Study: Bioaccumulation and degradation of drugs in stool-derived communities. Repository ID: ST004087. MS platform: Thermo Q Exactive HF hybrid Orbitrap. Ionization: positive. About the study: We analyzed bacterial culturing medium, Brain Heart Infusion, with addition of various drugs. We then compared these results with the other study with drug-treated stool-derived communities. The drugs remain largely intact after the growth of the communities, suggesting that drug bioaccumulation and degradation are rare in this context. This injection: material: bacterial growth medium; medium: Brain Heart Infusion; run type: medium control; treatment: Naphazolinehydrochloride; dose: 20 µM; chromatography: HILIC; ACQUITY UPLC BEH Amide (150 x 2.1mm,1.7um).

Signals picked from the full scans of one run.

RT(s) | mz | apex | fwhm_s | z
156 | 430.2663 | 9.9e5 | 2 | -
156 | 365.1924 | 9.4e5 | 2 | -
156 | 334.1973 | 9.1e5 | 5 | -
156 | 174.0874 | 7.8e5 | 4 | -
156 | 479.2978 | 7.6e5 | 3 | -
156 | 377.1926 | 7.3e5 | 2 | -
156 | 470.3338 | 6.9e5 | 4 | -
156 | 88.0761 | 6.6e5 | 3 | -
156 | 542.2458 | 6.0e5 | 2 | -
156 | 286.1399 | 5.9e5 | 3 | -
156 | 324.1551 | 4.7e5 | 4 | -
156 | 215.0163 | 4.7e5 | 2 | -
156 | 229.1294 | 4.3e5 | 2 | -
156 | 367.1954 | 4.1e5 | 3 | -
156 | 180.0867 | 4.0e5 | 3 | -
156 | 160.0969 | 3.8e5 | 4 | -
156 | 382.7085 | 3.7e5 | 2 | -
156 | 139.0978 | 3.5e5 | 3 | -
156 | 677.3978 | 3.5e5 | 2 | -
156 | 603.3138 | 2.3e6 | 4 | 1
156 | 190.1074 | 2.1e6 | 3 | -
156 | 345.2133 | 1.9e6 | 2 | 1
156 | 102.0552 | 1.4e6 | 2 | -
156 | 776.3468 | 9.4e5 | 2 | 1
156 | 293.1132 | 7.2e5 | 2 | -
156 | 429.2342 | 6.6e5 | 3 | -
156 | 447.2598 | 6.1e5 | 2 | 2
156 | 401.2392 | 5.4e5 | 3 | -
156 | 739.4344 | 5.3e5 | 2 | -
156 | 227.1389 | 5.2e5 | 3 | -
156 | 148.0604 | 4.9e5 | 2 | -
156 | 378.1689 | 4.2e5 | 2 | -
156 | 472.2769 | 3.4e5 | 5 | -
157 | 129.1024 | 3.5e6 | 2 | -
157 | 454.2661 | 2.5e6 | 2 | 1
157 | 351.1763 | 2.5e6 | 4 | 1
157 | 304.1867 | 2.3e6 | 2 | 1
157 | 197.0895 | 1.8e6 | 2 | -
157 | 391.1973 | 1.5e6 | 2 | 1
157 | 118.0654 | 1.4e6 | 6 | -
157 | 148.0427 | 1.4e6 | 2 | -
157 | 664.3277 | 1.3e6 | 2 | 1
157 | 291.1550 | 1.0e6 | 3 | -
157 | 337.1608 | 9.4e5 | 2 | -
157 | 471.1889 | 9.0e5 | 3 | -
157 | 157.0973 | 8.3e5 | 5 | -
157 | 413.2394 | 7.8e5 | 5 | -
157 | 368.2297 | 7.4e5 | 5 | -
157 | 417.2343 | 6.5e5 | 9 | -
157 | 240.1343 | 6.2e5 | 2 | -
157 | 298.1375 | 6.0e5 | 4 | -
157 | 405.1801 | 5.7e5 | 2 | -
157 | 527.3188 | 5.6e5 | 3 | -
157 | 284.1605 | 5.2e5 | 3 | -
157 | 375.2238 | 5.0e5 | 6 | -
157 | 184.0717 | 4.8e5 | 2 | -
157 | 470.2609 | 4.0e5 | 2 | -
157 | 283.1271 | 3.7e6 | 4 | 1
157 | 127.0504 | 3.3e6 | 2 | -
157 | 387.2714 | 2.5e6 | 2 | 1
157 | 258.1449 | 2.3e6 | 2 | -
157 | 578.2492 | 2.3e6 | 2 | 1
157 | 385.2196 | 2.3e6 | 2 | -
157 | 401.2872 | 2.2e6 | 5 | 1
157 | 302.1711 | 1.8e6 | 3 | -
157 | 373.2083 | 1.4e6 | 5 | -
157 | 447.2442 | 1.1e6 | 2 | -
157 | 391.1825 | 1.0e6 | 2 | -
157 | 594.3244 | 1.0e6 | 2 | -
157 | 349.2083 | 1.0e6 | 2 | -
157 | 355.1977 | 1.0e6 | 2 | -
157 | 366.1774 | 9.6e5 | 2 | -
157 | 102.1280 | 9.2e5 | 20 | -
157 | 288.1191 | 7.8e5 | 2 | -
157 | 776.4249 | 7.2e5 | 2 | -
157 | 446.2615 | 7.1e5 | 2 | -
157 | 435.2454 | 6.2e5 | 4 | -
157 | 471.2204 | 6.0e5 | 2 | -
157 | 310.1398 | 5.6e5 | 3 | -
157 | 505.2149 | 5.6e5 | 2 | -
157 | 568.2724 | 5.4e5 | 3 | -
157 | 399.2237 | 4.3e5 | 2 | -
157 | 122.0813 | 4.0e5 | 2 | -
157 | 784.9368 | 3.8e5 | 2 | -
157 | 557.3300 | 3.3e5 | 5 | -
157 | 233.1129 | 3.3e5 | 2 | -
157 | 169.0972 | 4.4e6 | 2 | 1
157 | 247.1401 | 2.6e6 | 2 | -
157 | 312.1112 | 2.5e6 | 5 | 1
157 | 407.2289 | 1.8e6 | 2 | -
157 | 763.9135 | 1.6e6 | 3 | 2
157 | 506.2986 | 1.5e6 | 3 | 1
157 | 336.1589 | 1.4e6 | 2 | -
157 | 285.1445 | 1.1e6 | 4 | -
157 | 477.2193 | 1.0e6 | 2 | -
157 | 521.2826 | 9.5e5 | 2 | -
157 | 761.4362 | 9.5e5 | 3 | 2
157 | 632.3224 | 9.1e5 | 2 | -
157 | 112.0998 | 8.9e5 | 2 | -
157 | 152.0707 | 8.8e5 | 2 | -
157 | 65.2854 | 8.1e5 | 3 | -
157 | 409.1824 | 7.9e5 | 2 | -
157 | 256.1292 | 7.2e5 | 2 | -
157 | 520.2978 | 7.2e5 | 2 | -
157 | 65.2865 | 6.6e5 | 2 | -
157 | 314.1347 | 6.2e5 | 2 | -
157 | 513.3036 | 5.9e5 | 4 | -
157 | 576.2672 | 5.3e5 | 2 | -
157 | 272.1242 | 4.8e5 | 5 | -
157 | 254.1500 | 4.1e5 | 2 | -
158 | 303.1453 | 4.3e6 | 2 | -
158 | 878.4226 | 9.1e5 | 2 | -
158 | 408.1980 | 8.7e5 | 4 | -
158 | 329.1456 | 7.6e5 | 4 | -
158 | 321.1851 | 7.4e5 | 4 | -
158 | 403.2188 | 6.5e5 | 10 | -
158 | 848.9296 | 5.6e5 | 2 | 2
158 | 182.9851 | 4.7e5 | 18 | -
158 | 376.1538 | 4.6e5 | 3 | -
158 | 294.1007 | 4.1e5 | 3 | -
158 | 663.3824 | 4.1e5 | 2 | -
158 | 821.3857 | 4.1e5 | 3 | -
158 | 356.1928 | 4.0e5 | 2 | -
158 | 388.2192 | 3.8e5 | 8 | -
158 | 253.1126 | 3.5e5 | 4 | -
158 | 498.2923 | 3.3e5 | 2 | -
158 | 279.1374 | 4.7e6 | 3 | -
158 | 277.0854 | 4.0e6 | 2 | 1
158 | 578.2851 | 2.9e6 | 2 | 1
158 | 310.1673 | 1.3e6 | 4 | -
158 | 280.0906 | 1.1e6 | 2 | -
158 | 171.0765 | 1.0e6 | 3 | -
158 | 341.1820 | 1.0e6 | 3 | -
158 | 265.1218 | 9.8e5 | 2 | -
158 | 201.1234 | 9.1e5 | 7 | -
158 | 476.2350 | 7.8e5 | 2 | -
158 | 393.2495 | 7.2e5 | 2 | -
158 | 340.1982 | 6.4e5 | 4 | -
158 | 342.1553 | 5.9e5 | 2 | -
158 | 280.1296 | 5.2e5 | 5 | -
158 | 228.0978 | 4.8e5 | 2 | -
158 | 204.0867 | 4.8e5 | 2 | -
158 | 484.3244 | 4.6e5 | 9 | -
158 | 171.1130 | 4.6e5 | 5 | -
158 | 444.2093 | 4.5e5 | 4 | -
158 | 534.2591 | 4.2e5 | 3 | -
158 | 145.0972 | 4.2e5 | 2 | -
158 | 289.1872 | 4.0e5 | 3 | -
158 | 355.1613 | 3.7e5 | 3 | -
158 | 288.1663 | 3.6e5 | 2 | -
159 | 237.0904 | 3.6e6 | 2 | -
159 | 436.2164 | 1.6e6 | 6 | -
159 | 504.2465 | 1.6e6 | 3 | -
159 | 239.1502 | 1.2e6 | 3 | -
159 | 517.2617 | 6.2e5 | 3 | -
159 | 507.2125 | 5.2e5 | 2 | -
159 | 400.1980 | 5.1e5 | 2 | -
159 | 241.0819 | 4.9e5 | 2 | -
159 | 687.4038 | 4.6e5 | 2 | -
159 | 74.9282 | 4.5e5 | 3 | -
159 | 626.8688 | 4.2e5 | 3 | -
159 | 114.1028 | 4.1e5 | 4 | -
159 | 465.2017 | 3.9e5 | 2 | -
159 | 168.5850 | 3.8e5 | 3 | -
159 | 598.3201 | 3.6e5 | 2 | -
159 | 112.0759 | 2.5e6 | 2 | -
159 | 337.6791 | 1.9e6 | 2 | 2
159 | 347.1564 | 1.6e6 | 2 | -
159 | 194.1652 | 1.1e6 | 2 | -
159 | 447.2277 | 1.1e6 | 3 | -
159 | 198.0737 | 1.0e6 | 2 | -
159 | 259.1289 | 1.0e6 | 3 | -
159 | 433.1932 | 9.8e5 | 3 | -
159 | 104.5817 | 9.6e5 | 4 | -
159 | 74.9268 | 8.6e5 | 3 | -
159 | 216.0979 | 7.6e5 | 5 | -
159 | 300.1666 | 5.8e5 | 3 | -
159 | 65.0394 | 5.6e5 | 3 | -
159 | 519.3136 | 5.4e5 | 3 | -
159 | 435.2716 | 5.4e5 | 5 | -
159 | 177.0886 | 5.0e5 | 2 | -
159 | 320.1241 | 4.5e5 | 2 | -
159 | 466.2068 | 4.2e5 | 2 | -
159 | 272.1714 | 4.1e5 | 2 | -
159 | 107.0613 | 3.9e5 | 2 | -
159 | 543.3140 | 3.6e5 | 4 | -
159 | 525.3032 | 3.5e5 | 2 | -
159 | 440.2504 | 4.8e6 | 2 | 1
159 | 276.1555 | 4.1e6 | 5 | 1
159 | 239.1027 | 3.6e6 | 4 | 1
159 | 158.0813 | 2.0e6 | 2 | -
159 | 528.2657 | 1.6e6 | 2 | -
159 | 559.3213 | 1.5e6 | 2 | -
159 | 391.2312 | 1.3e6 | 2 | -
159 | 350.1380 | 1.2e6 | 2 | -
159 | 400.2190 | 1.2e6 | 6 | -
159 | 307.1612 | 1.2e6 | 2 | -
159 | 334.1974 | 9.9e5 | 2 | -
159 | 254.1864 | 9.9e5 | 2 | -
159 | 164.0918 | 8.9e5 | 4 | -
159 | 852.4972 | 8.6e5 | 2 | 1
159 | 445.2296 | 8.4e5 | 3 | -
159 | 114.0664 | 7.2e5 | 3 | -
159 | 805.4203 | 6.9e5 | 2 | -
159 | 315.1553 | 6.2e5 | 7 | -
159 | 547.2508 | 5.5e5 | 2 | -
159 | 310.6691 | 4.9e5 | 4 | -
159 | 812.4519 | 4.3e5 | 2 | -
159 | 513.3399 | 3.7e5 | 2 | -
159 | 442.1937 | 3.4e5 | 3 | -
160 | 331.1976 | 4.2e6 | 2 | 1
160 | 248.1323 | 3.4e6 | 2 | 1
160 | 133.0739 | 1.8e6 | 2 | -
160 | 264.1014 | 1.7e6 | 2 | -
160 | 374.1379 | 1.0e6 | 2 | -
160 | 131.0817 | 6.7e5 | 2 | -
160 | 265.0585 | 6.1e5 | 2 | -
160 | 227.1010 | 5.7e5 | 2 | -
160 | 129.0548 | 5.6e5 | 2 | -
160 | 433.2293 | 5.4e5 | 6 | -
160 | 500.2715 | 5.1e5 | 5 | -
160 | 255.1455 | 3.9e5 | 2 | -
160 | 61.7825 | 3.7e5 | 4 | -
160 | 198.0874 | 4.2e6 | 2 | -
160 | 359.2653 | 3.8e6 | 3 | 1
160 | 281.1132 | 2.5e6 | 3 | 1
160 | 619.3276 | 2.1e6 | 5 | 1
160 | 458.2611 | 1.7e6 | 2 | -
160 | 401.2031 | 1.4e6 | 3 | -
160 | 128.0707 | 1.2e6 | 9 | -
160 | 91.0524 | 1.2e6 | 2 | -
160 | 266.1863 | 1.0e6 | 2 | -
160 | 314.1712 | 9.9e5 | 4 | -
160 | 488.2716 | 9.7e5 | 3 | -
160 | 475.2522 | 9.3e5 | 2 | -
160 | 342.2139 | 7.0e5 | 6 | -
160 | 407.2653 | 6.9e5 | 4 | -
160 | 254.1114 | 6.8e5 | 2 | -
160 | 215.1026 | 6.6e5 | 8 | -
160 | 464.2143 | 5.9e5 | 2 | -
160 | 86.0443 | 5.8e5 | 3 | -
160 | 458.3088 | 5.5e5 | 8 | -
160 | 590.3023 | 5.3e5 | 2 | -
160 | 412.2190 | 5.2e5 | 2 | -
160 | 615.3335 | 4.7e5 | 3 | -
160 | 69.8116 | 3.7e5 | 2 | -
160 | 86.0459 | 3.6e5 | 2 | -
160 | 111.0443 | 3.4e5 | 3 | -
161 | 575.2826 | 4.8e6 | 4 | 1
161 | 244.1293 | 4.5e6 | 4 | -
161 | 373.2811 | 2.9e6 | 4 | 1
161 | 279.1010 | 2.9e6 | 2 | -
161 | 527.2467 | 2.6e6 | 2 | 1
161 | 157.0608 | 2.1e6 | 2 | -
161 | 465.2823 | 1.7e6 | 3 | -
161 | 230.1138 | 1.6e6 | 2 | -
161 | 262.1286 | 1.5e6 | 4 | -
161 | 562.2540 | 1.5e6 | 3 | 1
161 | 366.1639 | 1.5e6 | 3 | -
161 | 325.1491 | 8.7e5 | 3 | -
161 | 340.1496 | 8.1e5 | 3 | -
161 | 195.1128 | 7.9e5 | 2 | -
161 | 275.1238 | 5.9e5 | 3 | -
161 | 412.1830 | 5.5e5 | 2 | -
161 | 308.1274 | 4.4e5 | 4 | -
161 | 387.1876 | 4.2e5 | 3 | -
161 | 498.3401 | 4.1e5 | 2 | -
161 | 367.1981 | 3.6e5 | 2 | -
161 | 306.1660 | 4.2e6 | 3 | 1
161 | 277.1395 | 1.8e6 | 5 | -
161 | 268.1269 | 1.4e6 | 3 | -
161 | 546.2768 | 1.3e6 | 2 | -
161 | 388.1352 | 1.2e6 | 2 | -
161 | 133.0608 | 1.1e6 | 3 | -
161 | 589.3198 | 7.1e5 | 3 | -
161 | 266.1600 | 4.0e5 | 2 | -
161 | 280.2019 | 1.9e6 | 3 | -
161 | 233.1497 | 1.8e6 | 3 | -
161 | 271.1290 | 1.6e6 | 2 | -
161 | 118.0614 | 1.5e6 | 2 | -
161 | 276.1379 | 1.1e6 | 2 | -
161 | 491.2833 | 7.8e5 | 3 | -
161 | 382.2449 | 7.8e5 | 2 | -
161 | 499.2879 | 6.7e5 | 4 | -
161 | 459.2450 | 5.7e5 | 3 | -
161 | 565.2625 | 5.5e5 | 4 | -
161 | 61.5356 | 5.0e5 | 3 | -
161 | 239.1138 | 4.4e5 | 3 | -
161 | 541.3457 | 4.1e5 | 2 | -
161 | 61.5365 | 4.0e5 | 2 | -
162 | 497.2721 | 4.6e6 | 2 | 1
162 | 290.1711 | 4.2e6 | 2 | 1
162 | 528.2303 | 3.2e6 | 2 | 1
162 | 423.1980 | 2.1e6 | 3 | 1
162 | 374.2034 | 1.3e6 | 2 | -
162 | 418.2295 | 9.2e5 | 2 | -
162 | 363.1510 | 8.5e5 | 2 | -
162 | 67.2894 | 8.3e5 | 2 | -
162 | 527.2824 | 8.0e5 | 4 | -
162 | 199.1078 | 7.8e5 | 3 | -
162 | 530.2946 | 7.6e5 | 2 | -
162 | 508.2395 | 6.8e5 | 3 | 1
162 | 462.2560 | 6.8e5 | 2 | -
162 | 492.2664 | 6.6e5 | 3 | -
162 | 270.1581 | 6.4e5 | 4 | -
162 | 388.2075 | 6.3e5 | 4 | -
162 | 425.2507 | 6.2e5 | 4 | -
162 | 67.2906 | 6.0e5 | 3 | -
162 | 337.1994 | 5.5e5 | 2 | -
162 | 485.2722 | 4.8e5 | 7 | -
162 | 245.1327 | 4.5e5 | 6 | -
162 | 857.4250 | 4.3e5 | 2 | -
162 | 376.1909 | 4.3e5 | 2 | -
162 | 210.0432 | 4.1e5 | 3 | -
162 | 563.3031 | 4.1e5 | 3 | -
162 | 457.7586 | 3.5e5 | 2 | -
162 | 443.2255 | 3.4e5 | 2 | -
162 | 83.0608 | 2.3e6 | 2 | -
162 | 214.1186 | 2.1e6 | 2 | -
162 | 278.1167 | 1.8e6 | 2 | -
162 | 381.1870 | 1.2e6 | 4 | -
162 | 635.2837 | 8.0e5 | 5 | 1
162 | 377.2032 | 7.6e5 | 6 | -
162 | 460.2402 | 7.3e5 | 4 | -
162 | 415.2193 | 6.9e5 | 4 | -
162 | 425.1066 | 6.6e5 | 2 | -
162 | 391.2189 | 6.5e5 | 2 | -
162 | 385.2081 | 5.8e5 | 2 | -
162 | 251.1139 | 5.3e5 | 2 | -
162 | 206.1024 | 4.8e5 | 2 | -
162 | 614.8398 | 4.1e5 | 2 | -
162 | 276.1462 | 3.8e5 | 3 | -
162 | 148.0605 | 3.5e5 | 2 | -
163 | 755.3935 | 4.5e6 | 2 | 1
163 | 315.1662 | 4.1e6 | 2 | 1
163 | 466.2274 | 3.9e6 | 3 | 1
163 | 343.1977 | 2.5e6 | 12 | 1
163 | 84.0448 | 1.5e6 | 3 | -
163 | 311.1238 | 1.4e6 | 2 | -
163 | 665.3147 | 1.2e6 | 2 | -
163 | 646.3406 | 1.2e6 | 2 | -
163 | 121.0627 | 1.1e6 | 2 | -
163 | 373.2557 | 9.7e5 | 2 | -
163 | 419.2433 | 8.8e5 | 3 | -
163 | 506.2341 | 8.8e5 | 3 | -
163 | 244.1655 | 8.3e5 | 2 | -
163 | 419.2139 | 8.1e5 | 7 | -
163 | 671.3509 | 7.4e5 | 2 | -
163 | 892.4464 | 6.3e5 | 2 | 2
163 | 606.2986 | 5.7e5 | 2 | -
163 | 360.1878 | 5.4e5 | 4 | -
163 | 330.1663 | 4.9e5 | 3 | -
163 | 336.1792 | 4.6e5 | 2 | -
163 | 448.2403 | 4.4e5 | 3 | -
163 | 384.1766 | 4.3e5 | 2 | -
163 | 582.2848 | 4.3e5 | 4 | -
163 | 70.0352 | 3.5e5 | 2 | -
163 | 348.1766 | 3.6e6 | 4 | 1
163 | 184.0717 | 2.9e6 | 2 | -
163 | 456.3183 | 2.6e6 | 4 | 1
163 | 333.1767 | 1.6e6 | 6 | 1
163 | 337.1608 | 1.4e6 | 3 | -
163 | 288.1555 | 1.2e6 | 3 | -
163 | 513.3397 | 1.1e6 | 2 | -
163 | 545.2357 | 1.1e6 | 2 | -
163 | 879.4571 | 9.3e5 | 3 | 1
163 | 296.1242 | 8.5e5 | 2 | -
163 | 529.2978 | 7.3e5 | 3 | -
163 | 158.1176 | 7.0e5 | 8 | -
163 | 432.2457 | 6.5e5 | 6 | -
163 | 461.2245 | 5.2e5 | 3 | -
163 | 277.1591 | 5.2e5 | 2 | -
163 | 577.3350 | 4.3e5 | 2 | -
163 | 393.1782 | 4.2e5 | 4 | -
163 | 111.0600 | 3.5e5 | 2 | -
163 | 304.1503 | 4.5e6 | 4 | 1
163 | 431.2136 | 1.9e6 | 8 | -
163 | 95.0607 | 1.7e6 | 3 | -
163 | 134.0812 | 1.6e6 | 2 | -
163 | 422.2132 | 1.5e6 | 3 | -
163 | 359.1927 | 1.3e6 | 3 | -
163 | 327.1662 | 9.0e5 | 3 | -
163 | 290.1348 | 8.9e5 | 2 | -
163 | 152.0567 | 8.2e5 | 2 | -
163 | 297.1083 | 7.9e5 | 2 | -
163 | 421.2556 | 7.6e5 | 2 | -
163 | 474.2561 | 7.3e5 | 10 | -
163 | 609.2283 | 7.2e5 | 2 | -
163 | 835.4174 | 6.9e5 | 2 | -
163 | 409.2193 | 6.7e5 | 2 | -
163 | 413.2028 | 6.4e5 | 3 | -
163 | 260.1243 | 5.2e5 | 4 | -
163 | 278.1237 | 4.9e5 | 3 | -
163 | 274.1516 | 4.7e5 | 5 | -
163 | 513.3036 | 4.2e5 | 2 | -
163 | 438.2348 | 4.2e5 | 4 | -
163 | 98.0603 | 3.8e5 | 3 | -
163 | 300.1554 | 3.5e5 | 7 | -
164 | 430.2297 | 4.2e6 | 3 | 1
164 | 390.1870 | 3.5e6 | 2 | 1
